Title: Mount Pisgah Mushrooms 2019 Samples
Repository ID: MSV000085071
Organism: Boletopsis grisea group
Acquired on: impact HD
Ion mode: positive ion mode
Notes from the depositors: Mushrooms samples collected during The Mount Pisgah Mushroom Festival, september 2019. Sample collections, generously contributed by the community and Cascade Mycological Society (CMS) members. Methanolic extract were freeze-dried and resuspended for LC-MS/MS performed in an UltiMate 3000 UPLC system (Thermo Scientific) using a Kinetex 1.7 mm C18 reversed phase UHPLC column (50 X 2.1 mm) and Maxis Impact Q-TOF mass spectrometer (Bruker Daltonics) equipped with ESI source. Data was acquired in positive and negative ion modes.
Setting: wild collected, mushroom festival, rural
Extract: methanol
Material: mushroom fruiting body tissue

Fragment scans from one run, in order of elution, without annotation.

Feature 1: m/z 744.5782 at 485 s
657.5079: 100 | 744.5748: 60 | 658.5088: 37 | 741.4465: 37 | 742.4520: 26 | 461.1999: 17 | 670.5437: 14 | 659.5144: 10 | 463.2093: 7 | 671.5479: 7 | 489.0793: 6 | 142.9246: 6 | 741.6305: 5 | 742.5727: 5 | 462.2039: 4 | 709.3828: 4 | 742.6317: 4 | 627.5242: 4 | 447.0686: 3 | 685.4957: 3 | 406.3356: 3 | 124.9133: 3 | 740.6177: 3 | 488.3881: 3 | 600.5031: 3 | 478.3651: 2 | 660.5104: 2 | 741.3494: 2 | 339.0341: 2 | 672.5471: 2 | 191.0204: 2 | 486.3759: 2 | 487.3132: 2 | 437.1837: 2 | 465.2212: 2 | 484.3666: 2

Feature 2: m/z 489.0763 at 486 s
489.0764: 100 | 447.0635: 39 | 487.3599: 23 | 324.0450: 10 | 325.0544: 6 | 265.0685: 5 | 448.0646: 5 | 158.9442: 4 | 101.0332: 3 | 306.0307: 3 | 449.0640: 3 | 365.1044: 3 | 248.0774: 3

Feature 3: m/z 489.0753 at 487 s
489.0756: 100 | 447.0619: 43 | 487.3613: 17 | 448.0674: 9 | 324.0474: 9 | 184.9609: 5 | 105.0421: 4 | 307.0404: 3 | 176.0538: 3 | 365.0959: 3 | 306.0482: 3 | 124.0273: 3

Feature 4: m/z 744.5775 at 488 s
657.5068: 100 | 744.5786: 78 | 658.5109: 53 | 741.4453: 31 | 670.5403: 26 | 461.2003: 21 | 742.4513: 19 | 671.5415: 12 | 741.6319: 8 | 659.5084: 8 | 709.3900: 7 | 486.3770: 5 | 393.2984: 5 | 365.0960: 4 | 489.0723: 4 | 415.2740: 4 | 447.0601: 4 | 462.1974: 3 | 142.9255: 3 | 469.0426: 3 | 641.5091: 3 | 463.2089: 3 | 484.3538: 3 | 742.5456: 3 | 130.0608: 3 | 740.6091: 3 | 135.0901: 2 | 686.4962: 2 | 406.3257: 2 | 685.5027: 2 | 139.0565: 2 | 377.2547: 2 | 478.3820: 2 | 613.4794: 2 | 498.3716: 2 | 742.6025: 2

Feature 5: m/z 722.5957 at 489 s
722.5952: 100 | 460.3593: 47 | 498.3750: 16 | 236.1340: 14 | 461.3629: 9 | 621.4862: 7 | 442.3475: 6 | 623.4980: 5 | 719.4586: 4 | 599.5073: 4 | 480.3629: 4 | 499.3787: 4 | 120.9423: 4 | 601.5173: 3 | 144.0781: 3 | 462.3638: 3 | 622.4896: 3 | 600.5042: 2 | 484.3607: 2 | 443.3484: 2 | 720.4624: 1 | 685.4409: 1 | 602.5175: 1 | 474.3806: 1 | 624.5064: 1 | 237.1390: 1 | 489.0739: 1

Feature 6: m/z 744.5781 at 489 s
657.5088: 100 | 744.5770: 59 | 658.5079: 48 | 741.4456: 36 | 742.4592: 23 | 670.5388: 21 | 461.1962: 19 | 659.5123: 12 | 671.5402: 8 | 462.2048: 6 | 463.2222: 5 | 741.6306: 5 | 142.9265: 4 | 709.3940: 4 | 649.5165: 4 | 488.3899: 4 | 124.9128: 4 | 365.0967: 4 | 486.3732: 4 | 415.2742: 3 | 489.0730: 3 | 393.2958: 3 | 498.3814: 3 | 602.5200: 3 | 685.4984: 3 | 377.2570: 3 | 742.5682: 3 | 234.0533: 3 | 355.2835: 3 | 265.0719: 3 | 447.0536: 2 | 672.5456: 2 | 641.5385: 2 | 416.2790: 2 | 468.3656: 2 | 601.5309: 2

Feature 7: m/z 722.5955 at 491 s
722.5949: 100 | 460.3581: 42 | 498.3749: 15 | 236.1329: 14 | 621.4861: 14 | 461.3603: 11 | 623.4999: 10 | 599.5015: 9 | 442.3489: 7 | 719.4531: 7 | 622.4895: 6 | 601.5166: 6 | 499.3770: 5 | 120.9402: 5 | 600.5038: 4 | 480.3628: 3 | 489.0755: 3 | 685.4351: 3 | 443.3552: 3 | 720.4636: 3 | 624.5002: 2 | 237.1378: 2 | 439.2173: 2 | 144.0803: 2 | 263.2222: 2 | 123.0934: 2 | 162.0899: 2 | 602.5280: 2 | 720.6136: 1 | 95.0558: 1 | 719.5491: 1 | 457.2260: 1 | 686.4390: 1 | 474.3743: 1 | 462.1963: 1 | 625.4993: 1

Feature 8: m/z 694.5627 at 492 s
597.4852: 100 | 575.5016: 89 | 598.4885: 42 | 576.5063: 42 | 364.2769: 42 | 194.0837: 40 | 432.3256: 37 | 340.2754: 26 | 158.0604: 25 | 120.9402: 24 | 694.5645: 21 | 456.3291: 19 | 599.4965: 16 | 593.4547: 11 | 176.0699: 10 | 263.2243: 10 | 337.2634: 9 | 571.4750: 9 | 341.2784: 9 | 692.5975: 8 | 433.3301: 7 | 433.2253: 7 | 577.5113: 7 | 438.3174: 6 | 365.2783: 6 | 313.2654: 6 | 594.4586: 6 | 600.5009: 5 | 148.0753: 4 | 489.0775: 4 | 439.2146: 4 | 195.0882: 4 | 81.0390: 4 | 239.2247: 4 | 457.3317: 4 | 135.0912: 4

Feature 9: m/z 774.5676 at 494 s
774.5649: 100 | 687.4969: 99 | 688.5018: 52 | 689.4981: 24 | 739.4221: 16 | 489.0829: 12 | 740.4271: 10 | 701.5258: 8 | 700.5323: 8 | 771.5042: 8 | 265.0756: 8 | 531.0853: 7 | 771.6304: 6 | 104.0796: 5 | 772.4984: 5 | 365.0995: 4 | 715.4957: 4 | 409.2641: 4 | 104.0433: 4 | 537.3849: 4 | 771.4269: 4 | 690.4954: 4 | 575.5012: 3 | 772.6243: 3 | 133.0753: 3 | 436.3079: 3

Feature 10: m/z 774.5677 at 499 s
687.4960: 100 | 774.5668: 84 | 537.3931: 54 | 688.5054: 46 | 265.0708: 25 | 739.4253: 19 | 689.4912: 18 | 771.4879: 13 | 263.0540: 11 | 489.0708: 9 | 700.5225: 9 | 690.4966: 8 | 740.4290: 7 | 771.6338: 7 | 771.5905: 6 | 702.5209: 6 | 538.3974: 5 | 772.5004: 5 | 771.3768: 5 | 307.0933: 4 | 701.5306: 4 | 89.0291: 4 | 490.0977: 4 | 437.2051: 3 | 772.6417: 3

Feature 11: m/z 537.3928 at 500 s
537.3932: 100 | 282.2660: 11 | 469.0470: 4 | 499.2708: 3 | 283.2679: 2 | 535.3201: 2 | 281.2831: 2 | 383.0010: 2 | 535.2795: 2 | 365.0951: 2 | 291.1056: 2 | 369.2007: 1 | 193.0632: 1 | 244.1096: 1 | 221.1011: 1 | 123.0172: 1 | 218.0618: 1 | 264.2530: 1 | 327.0601: 1 | 309.1193: 1 | 367.0940: 1

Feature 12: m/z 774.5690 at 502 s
774.5675: 100 | 687.4977: 94 | 688.5021: 51 | 537.3901: 22 | 771.4935: 18 | 689.5065: 18 | 265.0719: 17 | 489.0757: 14 | 772.4913: 10 | 739.4329: 9 | 700.5206: 8 | 701.5396: 7 | 740.4269: 6 | 715.5375: 4 | 263.0507: 4 | 490.0673: 4 | 715.4846: 4 | 689.3979: 4 | 363.2046: 4 | 690.5173: 4
